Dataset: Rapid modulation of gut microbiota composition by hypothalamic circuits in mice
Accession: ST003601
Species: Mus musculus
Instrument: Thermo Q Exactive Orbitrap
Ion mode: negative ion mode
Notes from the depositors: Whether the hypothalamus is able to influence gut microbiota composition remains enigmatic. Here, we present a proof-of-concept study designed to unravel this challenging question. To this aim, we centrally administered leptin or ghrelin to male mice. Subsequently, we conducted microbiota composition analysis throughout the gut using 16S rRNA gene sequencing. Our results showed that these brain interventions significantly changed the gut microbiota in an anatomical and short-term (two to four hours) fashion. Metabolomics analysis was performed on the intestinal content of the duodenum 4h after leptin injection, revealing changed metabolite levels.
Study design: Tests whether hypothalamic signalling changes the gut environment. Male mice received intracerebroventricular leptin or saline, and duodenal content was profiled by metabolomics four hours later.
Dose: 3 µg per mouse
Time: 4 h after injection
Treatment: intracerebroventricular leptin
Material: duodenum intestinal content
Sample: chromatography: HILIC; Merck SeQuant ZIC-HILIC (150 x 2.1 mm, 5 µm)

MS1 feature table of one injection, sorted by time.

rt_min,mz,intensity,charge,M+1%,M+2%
4.29,75.009,6.8e5,-,-,-
4.29,173.058,4.6e5,-,-,-
4.29,436.169,2.9e5,-,-,-
4.29,310.177,2.6e5,-,-,-
4.29,409.149,2.4e5,-,-,-
4.29,478.211,2.2e5,-,-,-
4.29,186.078,1.4e5,-,-,-
4.29,502.251,1.3e5,-,-,-
4.29,494.312,1.2e5,-,-,-
4.29,771.520,1.1e5,1,47,-
4.29,236.053,9.1e4,-,-,-
4.29,166.052,8.4e4,-,-,-
4.29,210.045,7.7e4,-,-,-
4.29,163.062,7.3e4,-,-,-
4.29,459.209,7.0e4,-,-,-
4.29,294.047,4.2e4,-,-,-
4.29,152.987,3.0e4,-,-,-
4.35,280.079,5.9e5,-,-,-
4.35,329.085,5.3e5,-,-,-
4.35,208.029,5.2e5,1,12,-
4.35,318.146,4.5e5,1,18,-
4.35,253.060,4.0e5,-,-,-
4.35,66.010,4.0e5,-,-,-
4.35,494.258,3.7e5,1,31,-
4.35,261.109,3.2e5,-,-,-
4.35,356.121,2.1e5,-,-,-
4.35,413.125,2.0e5,-,-,-
4.35,354.123,1.7e5,-,-,-
4.35,266.089,1.7e5,-,-,-
4.35,416.193,1.6e5,-,-,-
4.35,90.981,1.6e5,-,-,-
4.35,521.239,1.5e5,-,-,-
4.35,381.142,1.1e5,-,-,-
4.35,255.057,1.1e5,-,-,-
4.35,211.047,1.0e5,-,-,-
4.35,433.208,7.8e4,-,-,-
4.35,297.085,7.7e4,-,-,-
4.35,415.220,7.7e4,-,-,-
4.35,322.089,7.3e4,-,-,-
4.35,182.923,7.1e4,-,-,-
4.35,271.024,6.2e4,-,-,-
4.35,109.042,5.7e4,-,-,-
4.35,112.983,5.6e4,-,-,-
4.35,529.265,5.3e4,-,-,-
4.35,429.236,4.3e4,-,-,-
4.35,149.989,4.1e4,-,-,-
4.35,313.238,3.8e4,-,-,-
4.35,352.072,3.6e4,-,-,-
4.35,293.063,3.4e4,-,-,-
4.35,152.997,3.4e4,-,-,-
4.40,773.537,5.7e5,1,49,-
4.40,439.161,2.3e5,1,27,-
4.40,372.116,2.1e5,-,-,-
4.40,351.116,1.4e5,-,-,-
4.40,167.036,1.3e5,-,-,-
4.40,94.005,9.8e4,-,-,-
4.40,377.145,9.1e4,-,-,-
4.40,329.103,9.0e4,-,-,-
4.40,511.255,8.8e4,-,-,-
4.40,761.537,8.4e4,-,-,-
4.40,407.171,7.2e4,-,-,-
4.40,328.152,7.1e4,-,-,-
4.40,403.198,6.8e4,-,-,-
4.40,110.001,5.9e4,-,-,-
4.40,152.000,5.9e4,-,-,-
4.40,183.057,5.0e4,-,-,-
4.40,334.133,4.3e4,-,-,-
4.40,192.068,4.1e4,-,-,-
4.40,126.930,3.3e4,-,-,-
4.40,83.060,2.9e4,-,-,-
4.40,185.094,2.7e4,-,-,-
4.46,745.504,8.6e5,1,48,-
4.46,554.317,4.5e5,1,42,-
4.46,371.194,3.3e5,1,25,-
4.46,775.552,3.0e5,1,56,15
4.46,218.067,2.8e5,-,-,-
4.46,422.153,2.5e5,-,-,-
4.46,251.060,1.8e5,-,-,-
4.46,267.048,1.8e5,-,-,-
4.46,324.097,1.5e5,-,-,-
4.46,376.144,9.6e4,-,-,-
4.46,410.176,9.0e4,-,-,-
4.46,397.131,7.3e4,-,-,-
4.46,112.991,6.9e4,-,-,-
4.46,200.003,6.5e4,-,-,-
4.46,342.167,5.6e4,-,-,-
4.46,243.063,4.8e4,-,-,-
4.46,341.183,4.0e4,-,-,-
4.46,221.002,3.3e4,-,-,-
4.46,120.903,3.1e4,-,-,-
4.46,716.384,3.1e4,-,-,-
4.51,135.026,4.0e5,-,-,-
4.51,359.158,3.7e5,1,18,-
4.51,180.982,3.0e5,-,-,-
4.51,376.119,1.3e5,-,-,-
4.51,333.142,1.3e5,-,-,-
4.51,528.263,1.1e5,-,-,-
4.51,355.199,1.0e5,-,-,-
4.51,378.196,9.6e4,-,-,-
4.51,203.020,6.9e4,-,-,-
4.51,343.163,6.1e4,-,-,-
4.51,450.181,5.2e4,-,-,-
4.51,223.047,4.3e4,-,-,-
4.56,282.066,6.7e5,1,14,-
4.56,330.024,5.9e5,-,-,-
4.56,270.146,5.6e5,1,17,-
4.56,288.120,4.3e5,1,13,-
4.56,241.058,4.3e5,-,-,-
4.56,225.063,2.8e5,-,-,-
4.56,198.027,2.6e5,-,-,-
4.56,306.122,2.3e5,-,-,-
4.56,156.031,2.0e5,-,-,-
4.56,401.146,1.3e5,-,-,-
4.56,255.010,1.1e5,-,-,-
4.56,332.092,9.7e4,-,-,-
4.56,92.026,9.3e4,-,-,-
4.56,308.119,7.6e4,-,-,-
4.56,406.186,7.2e4,-,-,-
4.56,310.932,7.0e4,-,-,-
4.56,165.020,4.3e4,-,-,-
4.56,499.274,4.2e4,-,-,-
4.61,135.027,7.1e5,-,-,-
4.61,135.037,5.2e5,-,-,-
4.61,385.209,2.4e5,-,-,-
4.61,289.015,1.9e5,-,-,-
4.61,337.039,1.7e5,-,-,-
4.61,543.262,9.8e4,-,-,-
4.61,387.130,9.1e4,-,-,-
4.61,533.165,5.6e4,-,-,-
4.61,91.015,4.5e4,-,-,-
4.61,401.182,4.0e4,-,-,-
4.67,296.081,5.3e5,-,-,-
4.67,255.072,4.0e5,-,-,-
4.67,263.038,2.0e5,-,-,-
4.67,276.989,1.2e5,-,-,-
4.67,308.081,1.1e5,-,-,-
4.67,265.085,1.1e5,-,-,-
4.67,430.195,1.1e5,1,24,-
4.67,241.047,9.5e4,-,-,-
4.67,187.027,8.3e4,-,-,-
4.67,243.992,7.6e4,-,-,-
4.67,290.081,7.3e4,-,-,-
4.67,372.178,6.5e4,-,-,-
4.67,574.288,6.5e4,-,-,-
4.67,721.504,6.2e4,-,-,-
4.67,399.166,6.1e4,-,-,-
4.67,326.094,5.9e4,-,-,-
4.67,445.208,4.6e4,-,-,-
4.72,132.869,5.1e5,-,-,-
4.72,131.036,5.1e5,-,-,-
4.72,347.135,3.8e5,1,18,-
4.72,239.078,2.8e5,-,-,-
4.72,570.311,2.5e5,1,39,-
4.72,113.026,2.0e5,-,-,-
4.72,240.065,1.3e5,-,-,-
4.72,188.023,1.2e5,-,-,-
4.72,132.031,1.0e5,-,-,-
4.72,278.986,9.4e4,-,-,-
4.72,145.063,7.1e4,-,-,-
4.78,291.083,3.2e5,-,-,-
4.78,245.078,1.3e5,-,-,-
4.78,204.089,1.3e5,-,-,-
4.78,134.896,9.9e4,-,-,-
4.78,367.049,9.4e4,-,-,-
4.78,69.009,7.8e4,-,-,-
4.78,88.005,6.5e4,-,-,-
4.78,140.997,6.2e4,-,-,-
4.78,162.895,5.5e4,-,-,-
4.78,105.017,5.3e4,-,-,-
4.78,164.048,4.4e4,-,-,-
4.78,234.960,3.0e4,-,-,-
4.83,250.068,6.5e5,-,-,-
4.83,182.982,3.7e5,-,-,-
4.83,223.050,2.6e5,-,-,-
4.83,281.054,2.5e5,-,-,-
4.83,168.016,2.1e5,-,-,-
4.83,417.199,1.7e5,-,-,-
4.83,507.223,1.5e5,-,-,-
4.83,225.046,1.1e5,-,-,-
4.83,236.060,8.9e4,-,-,-
4.83,430.208,7.9e4,-,-,-
4.83,82.947,6.7e4,-,-,-
4.83,114.991,5.7e4,-,-,-
4.89,259.022,6.3e5,1,7,36
4.89,66.010,4.2e5,-,-,-
4.89,136.864,3.3e5,-,-,-
4.89,99.010,2.9e5,-,-,-
4.89,286.041,2.4e5,-,-,-
4.89,241.012,2.2e5,-,-,-
4.89,143.000,2.1e5,-,-,-
4.89,228.985,2.0e5,-,-,-
4.89,674.355,2.0e5,1,37,-
4.89,395.134,1.9e5,-,-,-
4.89,556.332,1.8e5,1,37,-
4.89,122.977,1.7e5,-,-,-
4.89,332.147,1.4e5,-,-,-
4.89,218.086,1.4e5,-,-,-
4.89,297.046,1.3e5,-,-,-
4.89,268.031,1.2e5,-,-,-
4.89,207.052,1.1e5,-,-,-
4.89,483.224,1.1e5,-,-,-
4.89,363.130,1.0e5,-,-,-
4.89,453.176,9.9e4,-,-,-
4.89,208.986,9.8e4,-,-,-
4.89,510.253,9.5e4,-,-,-
4.89,156.006,9.4e4,-,-,-
4.89,196.977,8.9e4,-,-,-
4.89,535.254,8.6e4,-,-,-
4.89,300.156,8.3e4,-,-,-
4.89,250.987,7.9e4,-,-,-
4.89,480.195,6.7e4,-,-,-
4.89,294.029,6.7e4,-,-,-
4.89,267.028,6.5e4,-,-,-
4.89,212.999,6.4e4,-,-,-
4.89,195.034,6.2e4,-,-,-
4.89,413.204,6.2e4,-,-,-
4.89,380.175,6.0e4,-,-,-
4.89,88.989,5.7e4,-,-,-
4.89,166.052,5.5e4,-,-,-
4.89,530.279,5.1e4,-,-,-
4.89,170.055,5.1e4,-,-,-
4.89,140.987,4.7e4,-,-,-
4.89,127.053,4.2e4,-,-,-
4.89,92.976,4.1e4,-,-,-
4.89,232.963,4.0e4,-,-,-
4.89,352.108,3.9e4,-,-,-
4.89,146.037,3.9e4,-,-,-
4.89,431.228,2.9e4,-,-,-
4.94,155.000,8.7e5,-,-,-
4.94,134.866,7.0e5,-,-,-
4.94,440.169,4.1e5,-,-,-
4.94,411.108,4.0e5,-,-,-
4.94,231.932,3.7e5,-,-,-
4.94,245.984,3.6e5,-,-,-
4.94,175.026,3.5e5,-,-,-
4.94,375.132,2.9e5,-,-,-
4.94,182.997,2.7e5,-,-,-
4.94,126.954,2.7e5,-,-,-
4.94,204.070,2.5e5,-,-,-
4.94,392.139,2.3e5,-,-,-
4.94,467.189,2.2e5,-,-,-
4.94,255.089,1.9e5,-,-,-
4.94,211.002,1.8e5,-,-,-
4.94,391.155,1.7e5,-,-,-
4.94,237.026,1.6e5,-,-,-
4.94,403.184,1.6e5,-,-,-
4.94,465.299,1.4e5,-,-,-
4.94,245.114,1.4e5,-,-,-
4.94,191.020,1.3e5,-,-,-
4.94,413.105,1.3e5,-,-,-
4.94,419.192,1.1e5,-,-,-
4.94,236.005,1.1e5,-,-,-
4.94,80.966,1.1e5,-,-,-
4.94,213.045,9.1e4,-,-,-
4.94,243.009,8.7e4,-,-,-
4.94,228.052,7.5e4,-,-,-
4.94,577.160,7.4e4,-,-,-
4.94,325.184,7.1e4,-,-,-
4.94,161.047,6.8e4,-,-,-
4.94,138.972,6.6e4,-,-,-
4.94,155.875,6.5e4,-,-,-
4.94,137.000,6.3e4,-,-,-
4.94,189.005,6.2e4,-,-,-
4.94,160.843,6.2e4,-,-,-
4.94,63.993,5.9e4,-,-,-
4.94,368.123,5.7e4,-,-,-
4.94,766.542,5.4e4,-,-,-
4.94,238.021,5.3e4,-,-,-
4.94,136.993,5.1e4,-,-,-
4.94,329.073,5.0e4,-,-,-
4.94,392.175,4.8e4,-,-,-
4.94,158.011,4.7e4,-,-,-
4.94,128.961,4.6e4,-,-,-
4.94,305.013,4.6e4,-,-,-
4.94,365.049,3.8e4,-,-,-
4.94,139.016,3.7e4,-,-,-
4.94,136.016,3.6e4,-,-,-
4.99,111.010,4.2e5,-,-,-
4.99,85.030,3.3e5,-,-,-
4.99,159.031,1.5e5,-,-,-
4.99,61.986,1.5e5,-,-,-
4.99,330.131,8.9e4,-,-,-
4.99,343.010,6.8e4,-,-,-
4.99,106.006,6.7e4,-,-,-
4.99,152.987,6.0e4,-,-,-
4.99,337.151,5.4e4,-,-,-
4.99,126.930,4.9e4,-,-,-
4.99,162.032,4.8e4,-,-,-
4.99,122.026,4.2e4,-,-,-
5.05,390.098,8.6e5,1,13,-
5.05,291.098,5.7e5,-,-,-
5.05,756.342,4.1e5,1,44,-
5.05,333.094,4.0e5,-,-,-
5.05,539.181,3.9e5,1,23,-
5.05,475.066,2.5e5,-,-,-
5.05,487.131,1.9e5,-,-,-
5.05,200.057,1.7e5,-,-,-
5.05,289.084,1.6e5,-,-,-
5.05,110.026,1.2e5,-,-,-
5.05,291.018,1.1e5,-,-,-
5.05,183.057,6.2e4,-,-,-
5.05,338.055,5.6e4,-,-,-
5.05,151.016,4.1e4,-,-,-
5.10,257.053,5.2e5,-,-,-
5.10,357.055,3.5e5,-,-,-
5.10,371.006,2.4e5,-,-,-
5.10,664.303,1.8e5,1,44,-
5.10,133.009,1.3e5,-,-,-
5.10,373.003,1.3e5,-,-,-
5.10,244.059,1.1e5,-,-,-
5.10,140.037,8.7e4,-,-,-
5.10,72.268,7.3e4,-,-,-
5.10,107.995,3.2e4,-,-,-
5.16,187.004,3.3e5,-,-,-
5.16,285.047,2.7e5,-,-,-
5.16,133.009,2.6e5,-,-,-
5.16,197.032,2.5e5,-,-,-
5.16,108.022,1.6e5,-,-,-
5.16,383.030,1.5e5,-,-,-
5.16,265.019,1.4e5,-,-,-
5.16,298.062,1.2e5,-,-,-
5.16,325.042,1.0e5,-,-,-
5.16,189.001,9.9e4,-,-,-
5.16,126.032,8.8e4,-,-,-
5.16,269.066,8.6e4,-,-,-
5.16,278.969,7.6e4,-,-,-
5.16,437.267,5.1e4,-,-,-
5.16,65.998,4.8e4,-,-,-
5.21,301.104,1.0e5,-,-,-
5.21,277.998,7.0e4,-,-,-
5.21,415.220,5.6e4,-,-,-
5.21,115.002,4.9e4,-,-,-
5.27,182.998,3.2e5,-,-,-
5.27,554.316,1.7e5,1,48,-
5.27,91.027,1.2e5,-,-,-
5.27,182.977,1.1e5,-,-,-
5.27,470.349,1.0e5,-,-,-
5.27,320.081,4.0e4,-,-,-
5.27,187.099,3.3e4,-,-,-
5.27,229.088,3.1e4,-,-,-
5.32,133.010,3.7e5,-,-,-
5.32,183.005,1.5e5,-,-,-
5.32,236.053,1.2e5,-,-,-
5.32,193.018,1.2e5,-,-,-
5.32,147.033,7.1e4,-,-,-
5.32,136.053,5.7e4,-,-,-
5.37,132.869,6.1e5,-,-,-
5.37,182.982,3.4e5,-,-,-
5.37,168.982,2.0e5,-,-,-
5.37,92.011,4.8e4,-,-,-
5.43,514.245,3.6e5,1,31,-
5.43,444.333,2.2e5,-,-,-
5.43,90.980,1.6e5,-,-,-
5.43,183.055,6.5e4,-,-,-
5.43,401.157,4.8e4,-,-,-
5.43,188.094,4.4e4,-,-,-
5.43,255.233,3.1e4,-,-,-
5.48,366.985,9.6e4,-,-,-
5.48,514.596,6.4e4,-,-,-
5.48,180.035,6.3e4,-,-,-
5.48,648.307,5.5e4,-,-,-
5.48,152.000,4.5e4,-,-,-
5.54,128.574,2.6e5,-,-,-
5.54,185.057,6.4e4,-,-,-
5.54,513.973,5.1e4,-,-,-
5.54,159.067,5.0e4,-,-,-
5.54,193.036,3.9e4,-,-,-
5.54,325.184,3.3e4,-,-,-
5.54,162.041,3.1e4,-,-,-
5.54,71.795,2.9e4,-,-,-
5.59,91.001,5.8e5,-,-,-
5.59,514.316,5.2e5,1,31,-
5.59,514.336,2.5e5,-,-,-
5.59,391.155,1.4e5,-,-,-
5.59,229.010,7.6e4,-,-,-
5.59,271.128,5.0e4,-,-,-
5.65,556.332,1.7e5,-,-,-
5.65,706.314,8.8e4,-,-,-
5.65,337.039,8.6e4,-,-,-
5.70,91.026,1.1e5,-,-,-
5.70,531.299,1.0e5,1,30,-
5.70,245.078,8.6e4,-,-,-
5.70,172.028,7.2e4,-,-,-
5.70,182.923,6.4e4,-,-,-
5.70,646.292,6.0e4,-,-,-
5.70,255.010,3.9e4,-,-,-
5.75,135.020,6.0e5,-,-,-
5.75,229.003,4.9e5,-,-,-
5.75,133.011,4.7e5,-,-,-
5.75,229.002,4.5e5,-,-,-
5.75,71.014,3.4e5,-,-,-
5.75,188.036,2.1e5,-,-,-
5.75,91.991,1.5e5,-,-,-
5.75,525.194,6.2e4,-,-,-
5.75,162.840,4.2e4,-,-,-
5.75,158.992,3.7e4,-,-,-
5.81,408.091,4.7e5,-,-,-
5.81,189.005,1.7e5,-,-,-
5.81,221.067,8.0e4,-,-,-
5.81,158.011,3.7e4,-,-,-
